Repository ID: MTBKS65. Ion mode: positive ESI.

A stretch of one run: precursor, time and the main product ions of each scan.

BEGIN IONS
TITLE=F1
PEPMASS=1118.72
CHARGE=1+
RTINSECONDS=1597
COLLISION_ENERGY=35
1092.33 100
734.98 41
713.09 21
1081.64 21
641.22 11
END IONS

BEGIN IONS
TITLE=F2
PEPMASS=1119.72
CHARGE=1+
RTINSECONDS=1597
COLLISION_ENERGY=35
670.97 100
1099.94 82
1058.82 75
955.14 49
1014.64 45
949.52 45
1059.79 44
972.51 31
1077.53 26
981.42 26
810.50 24
570.38 23
816.30 16
454.04 12
852.01 11
1061.07 11
1102.23 10
1035.65 6
642.01 5
END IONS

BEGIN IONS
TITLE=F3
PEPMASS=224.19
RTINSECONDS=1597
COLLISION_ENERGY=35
208.22 100
207.59 50
183.05 11
210.00 10
206.45 8
197.14 2
154.26 2
END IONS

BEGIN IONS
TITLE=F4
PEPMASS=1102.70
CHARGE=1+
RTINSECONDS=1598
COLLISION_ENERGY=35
666.28 100
665.25 83
1084.19 37
648.27 34
485.28 31
1044.53 26
647.31 25
486.23 24
1084.91 23
892.39 12
893.41 10
608.33 10
607.33 9
971.62 8
487.34 8
1043.62 7
339.21 7
1074.71 5
504.36 5
891.46 5
536.13 4
970.64 4
END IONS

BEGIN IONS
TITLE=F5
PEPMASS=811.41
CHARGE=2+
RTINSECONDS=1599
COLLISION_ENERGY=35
736.66 100
680.10 43
737.45 23
788.68 18
1165.61 14
722.79 14
1164.56 13
666.10 13
680.84 11
793.67 10
788.06 10
1222.65 7
1066.46 6
1065.50 6
727.71 5
1221.64 5
666.91 3
1166.58 3
801.74 3
994.47 3
681.52 3
308.19 2
END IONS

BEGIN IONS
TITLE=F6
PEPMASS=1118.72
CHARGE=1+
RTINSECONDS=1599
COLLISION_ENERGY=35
750.89 100
987.70 16
1091.79 14
END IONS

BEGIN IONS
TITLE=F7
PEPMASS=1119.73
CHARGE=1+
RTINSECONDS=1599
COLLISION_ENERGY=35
806.45 100
785.57 28
1076.02 27
893.52 22
650.04 11
END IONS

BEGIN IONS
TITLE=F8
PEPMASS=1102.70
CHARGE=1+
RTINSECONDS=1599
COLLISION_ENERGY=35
666.37 100
665.29 89
1084.62 47
647.28 31
648.36 29
485.32 24
486.31 22
1044.36 18
1083.61 15
1043.38 10
892.54 10
607.29 9
893.38 7
608.33 6
514.31 6
988.86 6
835.16 6
891.60 6
599.25 5
971.55 5
391.20 5
1074.25 5
END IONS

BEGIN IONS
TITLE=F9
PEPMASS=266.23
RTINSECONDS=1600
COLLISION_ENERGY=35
237.95 100
201.99 48
251.02 17
166.10 12
174.06 11
250.07 11
167.05 9
248.15 8
138.01 8
249.13 6
225.06 5
238.88 4
202.97 3
224.08 3
194.90 2
222.90 2
END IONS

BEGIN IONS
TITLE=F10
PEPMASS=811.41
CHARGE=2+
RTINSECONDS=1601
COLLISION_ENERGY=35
737.08 100
680.52 52
736.37 30
788.34 18
1165.61 16
679.79 14
722.73 12
1164.63 10
666.45 9
793.43 9
1222.61 7
801.78 6
1066.47 6
1166.68 6
1065.42 5
789.18 5
1221.63 5
728.16 5
723.43 4
780.19 4
665.83 4
1223.61 3
END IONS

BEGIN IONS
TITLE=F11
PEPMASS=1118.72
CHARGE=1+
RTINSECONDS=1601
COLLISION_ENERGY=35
1054.48 100
955.96 87
1029.93 81
1056.24 61
1100.72 48
894.78 46
373.25 40
1004.40 37
649.35 32
1050.40 21
END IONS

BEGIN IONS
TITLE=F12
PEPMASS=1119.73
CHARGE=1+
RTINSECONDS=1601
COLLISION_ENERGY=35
1075.78 100
939.42 22
1101.50 20
834.62 15
1033.00 13
887.56 12
1069.96 5
END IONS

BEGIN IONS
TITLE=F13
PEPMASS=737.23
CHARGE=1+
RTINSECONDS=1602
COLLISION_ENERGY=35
369.16 100
207.12 89
351.17 52
565.12 29
355.03 28
575.05 26
547.11 24
421.18 24
385.22 21
403.12 21
583.18 14
701.02 14
315.08 12
368.41 11
366.95 11
719.18 11
529.19 7
332.86 7
718.44 7
666.64 7
439.17 6
679.98 6
END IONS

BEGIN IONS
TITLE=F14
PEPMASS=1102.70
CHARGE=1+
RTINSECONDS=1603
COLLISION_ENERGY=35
665.27 100
666.29 82
1084.59 40
647.24 30
485.30 27
648.33 26
486.31 21
1083.69 20
1044.54 18
607.30 12
608.39 10
1043.49 9
892.33 8
893.39 8
971.39 7
339.19 7
891.43 6
746.46 5
504.14 4
988.63 4
1073.76 4
989.51 4
END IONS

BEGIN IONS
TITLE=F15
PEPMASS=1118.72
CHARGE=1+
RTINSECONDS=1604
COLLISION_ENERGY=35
853.94 100
370.40 56
END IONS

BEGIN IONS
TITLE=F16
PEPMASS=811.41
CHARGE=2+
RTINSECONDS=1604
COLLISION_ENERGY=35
737.03 100
736.35 51
680.52 44
788.16 28
679.82 27
666.17 17
722.67 17
1165.52 17
1164.52 14
793.19 10
788.97 7
1065.53 7
1066.46 7
794.04 6
1221.57 6
1222.56 6
728.08 6
801.73 5
1166.61 4
994.39 4
723.53 4
671.57 4
END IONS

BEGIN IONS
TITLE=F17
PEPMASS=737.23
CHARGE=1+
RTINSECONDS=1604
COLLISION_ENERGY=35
369.08 100
207.22 63
351.11 40
574.87 29
421.06 22
355.12 21
565.14 20
385.14 17
583.14 13
701.16 13
402.96 12
718.87 10
547.19 9
367.13 8
315.21 7
528.96 7
277.15 6
333.09 5
438.98 5
495.08 5
508.70 4
538.91 4
END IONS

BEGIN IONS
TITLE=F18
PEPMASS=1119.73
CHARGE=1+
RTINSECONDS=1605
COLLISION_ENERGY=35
556.30 100
1060.80 86
824.97 85
1102.33 58
749.95 57
484.25 55
834.23 53
755.96 47
957.30 36
751.50 23
933.13 21
623.17 16
1100.89 11
END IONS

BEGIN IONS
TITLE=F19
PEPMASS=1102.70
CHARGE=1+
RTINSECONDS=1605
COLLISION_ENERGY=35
666.35 100
665.33 80
1084.60 39
648.26 34
1044.44 25
485.31 24
647.32 22
486.29 19
1083.85 14
892.42 12
893.38 10
607.29 9
339.08 8
1074.52 8
1043.50 8
608.31 7
971.39 6
536.15 5
504.23 5
664.70 5
835.32 4
599.29 4
END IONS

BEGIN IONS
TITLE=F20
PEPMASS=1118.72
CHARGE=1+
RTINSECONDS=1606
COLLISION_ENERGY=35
956.35 100
1089.83 84
668.55 70
END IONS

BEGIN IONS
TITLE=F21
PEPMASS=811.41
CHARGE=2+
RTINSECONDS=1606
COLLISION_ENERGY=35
736.67 100
680.17 50
737.47 26
788.25 20
722.84 17
1165.54 16
666.17 13
1164.53 12
680.88 9
794.01 8
1222.57 7
789.09 6
793.20 6
1066.54 6
1221.58 6
728.15 5
1065.45 5
801.80 5
666.93 4
1166.68 3
994.40 3
1067.43 3
END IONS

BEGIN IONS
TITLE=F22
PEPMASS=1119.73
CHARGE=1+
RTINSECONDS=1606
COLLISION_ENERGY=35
1092.53 100
1057.58 76
978.83 71
1074.08 58
1084.15 57
964.15 52
589.43 50
341.36 48
749.15 42
1035.04 35
972.55 35
756.68 32
1080.66 29
1101.25 25
920.30 20
674.20 17
END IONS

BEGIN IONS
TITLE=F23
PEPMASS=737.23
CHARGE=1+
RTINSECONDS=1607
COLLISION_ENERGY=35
369.10 100
207.14 76
351.18 37
565.23 28
385.12 26
574.98 24
583.04 22
403.16 17
421.10 15
333.03 13
439.16 12
355.13 12
547.18 10
557.22 8
276.88 7
529.10 7
701.12 6
367.05 6
315.07 5
327.03 5
224.97 4
477.49 4
END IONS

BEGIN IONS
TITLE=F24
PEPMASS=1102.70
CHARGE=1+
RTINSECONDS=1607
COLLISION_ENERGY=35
665.28 100
666.37 60
1084.59 32
485.34 28
647.25 27
1083.74 25
648.25 24
486.33 17
1044.46 16
1043.42 15
892.42 10
607.22 9
891.38 8
339.20 8
608.33 7
989.41 6
971.53 6
504.13 5
598.40 5
746.33 4
632.35 4
1073.84 3
END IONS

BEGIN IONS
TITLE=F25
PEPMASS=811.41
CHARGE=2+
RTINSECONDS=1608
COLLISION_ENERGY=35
736.66 100
680.45 39
737.43 23
679.75 18
788.19 15
1165.55 13
1164.49 11
722.76 10
793.63 10
665.84 8
666.58 7
789.01 7
1222.58 7
1066.53 5
1166.59 5
1065.51 5
1221.56 4
723.51 4
308.29 4
995.48 3
994.46 3
802.21 3
END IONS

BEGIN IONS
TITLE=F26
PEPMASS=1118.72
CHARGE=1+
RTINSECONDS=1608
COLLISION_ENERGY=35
352.21 100
609.22 94
681.94 72
680.51 24
END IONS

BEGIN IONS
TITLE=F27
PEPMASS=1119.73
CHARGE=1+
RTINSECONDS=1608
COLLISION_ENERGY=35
731.55 100
803.96 61
393.05 56
830.75 47
903.48 36
811.34 35
756.69 33
669.32 32
1041.25 31
1101.48 27
403.92 25
427.12 23
1070.63 15
741.56 11
END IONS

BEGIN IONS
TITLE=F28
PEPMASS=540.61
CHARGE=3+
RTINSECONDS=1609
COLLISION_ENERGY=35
736.38 100
463.57 58
966.61 21
522.18 20
524.90 20
310.30 19
417.17 17
409.21 16
484.19 15
384.13 11
494.33 10
481.64 10
293.38 9
476.59 8
375.48 6
280.19 6
994.64 6
504.60 5
531.72 5
378.37 5
420.29 4
511.90 4
END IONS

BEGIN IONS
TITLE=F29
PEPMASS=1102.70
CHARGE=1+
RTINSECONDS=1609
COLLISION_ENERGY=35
665.25 100
666.27 52
647.26 28
1084.66 27
485.31 25
648.22 20
1083.53 16
486.27 14
1044.38 12
892.37 11
1043.44 9
607.29 8
339.20 8
971.32 7
504.28 6
891.36 5
989.40 4
391.29 4
970.35 4
632.36 4
357.00 4
598.30 3
END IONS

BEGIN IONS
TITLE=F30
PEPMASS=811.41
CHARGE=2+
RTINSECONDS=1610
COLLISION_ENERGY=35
736.63 100
680.51 40
679.81 21
737.48 20
788.14 18
722.72 16
666.06 16
1164.56 16
1165.54 14
1065.51 7
1222.47 7
793.19 7
1066.47 6
1166.56 6
794.07 5
1221.55 5
727.78 5
788.93 5
801.80 4
994.39 4
995.55 4
681.60 3
END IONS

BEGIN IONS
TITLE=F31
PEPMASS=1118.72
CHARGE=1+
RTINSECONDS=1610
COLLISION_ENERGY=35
857.22 100
1100.63 82
576.08 72
666.07 68
1060.52 56
751.48 38
872.36 21
END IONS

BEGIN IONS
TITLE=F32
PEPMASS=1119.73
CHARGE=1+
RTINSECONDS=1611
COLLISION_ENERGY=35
1089.12 100
1081.22 54
838.90 35
941.03 16
988.62 16
1043.04 13
1009.18 12
650.47 8
1098.50 8
1087.17 7
1066.43 5
877.71 5
921.76 5
1088.31 4
END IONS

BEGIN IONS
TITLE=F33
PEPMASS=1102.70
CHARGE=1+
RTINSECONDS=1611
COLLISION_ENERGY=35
665.23 100
666.33 90
1084.65 52
647.30 37
485.33 25
648.39 23
486.19 20
1044.53 18
892.37 13
1083.67 13
1043.57 10
608.38 10
339.32 10
893.33 8
607.28 7
971.52 7
487.20 6
391.42 5
891.29 5
357.16 4
504.27 4
340.33 4
END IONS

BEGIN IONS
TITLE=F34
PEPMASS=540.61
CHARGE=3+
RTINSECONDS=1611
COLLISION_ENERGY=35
509.68 100
523.39 98
440.47 69
497.75 58
442.45 50
801.48 47
253.17 46
522.22 40
495.60 38
456.22 33
472.01 33
227.14 32
450.57 26
378.76 24
513.21 24
407.31 23
736.60 23
364.15 20
437.21 15
494.11 14
357.11 12
380.16 10
END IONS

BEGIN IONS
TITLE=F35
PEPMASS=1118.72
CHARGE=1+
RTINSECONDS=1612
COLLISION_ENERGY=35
934.19 100
1038.93 76
1039.56 74
989.34 71
1105.09 65
1075.03 47
960.28 25
1021.70 17
1102.82 17
END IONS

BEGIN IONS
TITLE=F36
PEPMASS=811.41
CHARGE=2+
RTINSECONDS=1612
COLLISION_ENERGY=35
736.68 100
680.20 49
737.49 26
788.61 17
1165.59 14
1164.52 12
666.46 12
680.93 11
722.62 9
793.49 9
787.89 7
1222.58 7
723.46 6
1221.70 5
1065.49 5
665.80 5
727.80 5
1166.74 5
1066.55 4
994.46 4
794.53 3
995.41 3
END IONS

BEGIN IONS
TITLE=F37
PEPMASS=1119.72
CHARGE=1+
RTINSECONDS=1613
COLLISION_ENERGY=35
757.00 100
1090.82 67
805.18 49
1096.60 48
776.62 44
1091.62 39
1075.03 39
980.32 37
744.42 31
462.96 22
894.06 22
1012.51 20
897.50 16
963.15 14
787.50 11
1099.68 9
606.01 8
1092.90 7
890.46 7
896.83 6
END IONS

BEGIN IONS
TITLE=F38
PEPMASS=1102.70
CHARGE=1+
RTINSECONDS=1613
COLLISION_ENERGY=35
666.29 100
665.29 86
1084.60 53
647.27 27
648.39 26
485.28 22
486.34 22
1044.48 21
1083.69 20
892.39 13
608.40 11
893.27 11
607.26 10
971.49 10
1043.53 10
989.51 9
339.25 9
1074.35 9
487.31 8
746.41 6
835.27 5
891.47 5
END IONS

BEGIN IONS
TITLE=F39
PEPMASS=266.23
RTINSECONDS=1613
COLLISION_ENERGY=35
237.96 100
249.12 84
202.09 63
250.06 15
251.11 13
248.14 11
167.13 8
174.06 8
166.15 7
223.10 6
203.20 5
225.15 3
196.91 3
195.07 2
138.06 2
164.41 2
160.04 2
END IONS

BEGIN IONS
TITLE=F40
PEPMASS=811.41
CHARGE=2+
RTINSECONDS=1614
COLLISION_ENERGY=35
736.79 100
680.19 52
737.47 20
680.96 17
788.58 15
1165.54 15
666.20 14
722.74 12
1164.48 10
1066.48 7
1222.57 6
1221.74 6
794.04 5
738.12 5
723.36 5
793.18 5
1065.34 5
666.93 4
728.34 4
802.39 4
1166.65 4
1223.66 3
END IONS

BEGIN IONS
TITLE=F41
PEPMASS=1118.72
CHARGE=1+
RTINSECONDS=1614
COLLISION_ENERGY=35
925.27 100
1082.63 83
798.03 82
391.24 60
1080.65 59
1079.91 54
952.78 32
END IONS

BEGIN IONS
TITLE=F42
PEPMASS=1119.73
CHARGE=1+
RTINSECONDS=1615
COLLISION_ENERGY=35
1001.20 100
973.05 60
671.97 55
822.28 52
708.53 51
1102.71 32
1008.35 25
1096.24 22
826.48 22
714.42 20
1073.89 13
END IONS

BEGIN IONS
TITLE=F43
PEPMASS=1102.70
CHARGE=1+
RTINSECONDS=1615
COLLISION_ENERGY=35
666.28 100
665.26 86
1084.53 42
1044.41 28
647.30 26
486.31 24
485.29 21
648.35 19
1083.66 15
892.36 12
971.47 11
607.24 10
339.19 10
893.38 10
608.36 7
487.32 7
1043.73 7
891.39 6
504.32 6
989.53 5
746.44 5
598.34 4
END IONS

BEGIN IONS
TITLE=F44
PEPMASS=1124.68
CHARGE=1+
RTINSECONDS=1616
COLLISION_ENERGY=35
1066.62 100
1065.65 52
1106.64 25
1105.62 11
995.62 8
1096.67 4
1038.64 4
994.63 4
1095.66 3
863.41 2
END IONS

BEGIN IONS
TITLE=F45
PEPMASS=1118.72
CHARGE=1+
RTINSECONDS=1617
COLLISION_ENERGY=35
856.66 100
615.36 62
904.32 28
END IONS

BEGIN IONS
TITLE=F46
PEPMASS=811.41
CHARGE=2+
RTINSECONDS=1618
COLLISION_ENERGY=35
736.84 100
680.35 67
737.54 31
1165.57 20
722.98 16
793.60 15
666.50 12
788.34 10
1164.55 10
1066.56 8
1222.53 8
728.19 7
794.45 6
789.09 5
802.16 5
994.56 5
1065.42 4
1166.53 3
995.38 3
308.27 3
681.51 3
1223.55 3
END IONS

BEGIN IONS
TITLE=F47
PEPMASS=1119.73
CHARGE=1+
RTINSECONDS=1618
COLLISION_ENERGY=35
642.55 100
839.40 89
722.84 65
1051.43 64
756.35 59
785.32 58
949.42 55
751.50 55
1000.08 44
1091.81 18
END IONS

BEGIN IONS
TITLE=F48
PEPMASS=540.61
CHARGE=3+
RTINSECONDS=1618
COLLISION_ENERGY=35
491.46 100
497.50 63
736.55 57
459.45 54
680.38 49
503.82 35
512.32 22
377.92 21
509.18 19
505.05 18
278.89 14
356.12 13
395.32 12
318.12 12
522.43 9
482.00 7
228.07 7
END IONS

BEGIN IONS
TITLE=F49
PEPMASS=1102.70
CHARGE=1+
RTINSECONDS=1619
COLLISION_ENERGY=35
665.24 100
666.34 58
647.24 35
1084.57 31
1083.60 26
485.30 22
648.34 22
486.27 20
1043.46 15
607.27 13
1044.43 12
892.37 10
891.32 8
339.21 7
971.50 7
970.35 5
989.45 5
1074.64 4
834.38 4
745.30 4
608.40 4
988.38 4
END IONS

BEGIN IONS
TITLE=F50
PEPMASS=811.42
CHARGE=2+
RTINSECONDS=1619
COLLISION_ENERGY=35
736.64 100
680.51 34
737.47 26
679.82 23
788.14 17
1164.63 15
666.19 15
1165.55 14
793.72 7
1065.47 6
723.03 6
1066.50 6
1221.57 5
1222.61 5
788.96 5
1166.49 5
722.39 5
727.72 4
994.52 4
728.71 3
667.09 3
995.53 3
END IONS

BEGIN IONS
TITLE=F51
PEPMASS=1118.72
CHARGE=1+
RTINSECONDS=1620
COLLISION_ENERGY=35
1081.47 100
722.41 52
665.33 46
882.79 30
1097.78 14
907.25 10
END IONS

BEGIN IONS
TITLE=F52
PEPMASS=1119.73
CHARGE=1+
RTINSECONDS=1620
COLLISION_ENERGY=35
1097.82 100
692.44 17
803.62 14
649.44 9
916.70 7
981.77 6
939.09 6
721.98 4
992.83 4
667.17 3
END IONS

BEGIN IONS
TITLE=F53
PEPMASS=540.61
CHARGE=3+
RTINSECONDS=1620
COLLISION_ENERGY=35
736.50 100
491.16 19
284.88 13
513.27 10
327.44 8
505.30 8
313.78 7
1358.64 7
522.96 5
323.14 5
1066.50 5
509.93 4
422.99 3
524.60 3
527.45 3
1048.52 3
680.38 3
311.11 3
428.34 2
380.94 2
END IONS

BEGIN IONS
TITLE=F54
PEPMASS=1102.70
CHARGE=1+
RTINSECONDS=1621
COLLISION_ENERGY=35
665.26 100
666.38 55
647.28 33
1084.64 28
485.33 25
1083.59 20
486.29 17
648.32 17
1043.55 15
1044.52 14
607.26 12
892.37 9
971.45 8
339.29 8
891.37 6
504.27 6
372.24 5
988.59 4
514.34 4
874.36 4
745.40 4
632.36 4
END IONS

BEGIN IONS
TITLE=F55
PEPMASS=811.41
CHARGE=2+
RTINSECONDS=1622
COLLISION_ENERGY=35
736.61 100
680.51 32
679.82 21
737.46 18
788.20 16
1165.59 13
666.10 11
1164.51 11
722.63 10
793.10 6
727.82 5
1065.46 5
1066.49 5
1222.63 5
801.84 4
1221.66 4
723.51 4
994.41 4
789.07 4
995.53 3
666.92 3
1166.62 2
END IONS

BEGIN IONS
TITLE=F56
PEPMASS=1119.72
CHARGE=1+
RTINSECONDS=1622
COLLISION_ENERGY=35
1097.32 100
1089.93 74
886.87 73
759.15 52
1083.44 47
471.33 30
790.42 26
813.62 22
973.95 18
1013.57 14
895.27 13
884.02 12
670.18 10
END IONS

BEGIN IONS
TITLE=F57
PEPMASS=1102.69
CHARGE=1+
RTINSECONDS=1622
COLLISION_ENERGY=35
665.31 100
666.38 82
1084.67 47
647.33 32
485.27 29
486.25 28
648.33 23
1044.54 17
1083.56 15
892.41 12
1043.62 10
339.12 9
607.44 9
891.42 8
893.41 8
989.50 7
391.24 6
632.18 5
971.41 5
504.21 4
487.25 4
608.43 4
END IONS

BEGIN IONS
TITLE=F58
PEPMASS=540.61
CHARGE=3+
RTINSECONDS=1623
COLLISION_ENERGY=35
736.49 100
285.99 69
507.86 59
399.13 54
429.09 53
494.91 30
442.30 27
499.52 25
193.36 25
469.07 21
379.07 18
512.68 18
382.96 17
522.34 17
461.48 17
258.99 16
481.00 15
332.93 14
310.30 14
456.08 11
486.74 11
233.09 11
END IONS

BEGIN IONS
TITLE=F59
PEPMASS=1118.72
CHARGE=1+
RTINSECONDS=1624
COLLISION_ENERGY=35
1075.60 100
716.40 87
1100.67 77
427.13 71
1074.01 45
833.67 40
924.20 20
760.39 15
END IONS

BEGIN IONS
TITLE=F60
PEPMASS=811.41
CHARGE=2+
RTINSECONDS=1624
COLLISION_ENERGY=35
737.02 100
736.40 83
680.46 52
679.83 41
788.17 26
1164.49 25
722.69 20
1165.50 17
1221.59 13
789.00 11
666.58 11
665.87 10
793.24 10
1222.59 10
1065.53 9
1066.53 7
728.11 7
1166.67 7
681.45 6
738.00 6
723.57 6
801.99 5
END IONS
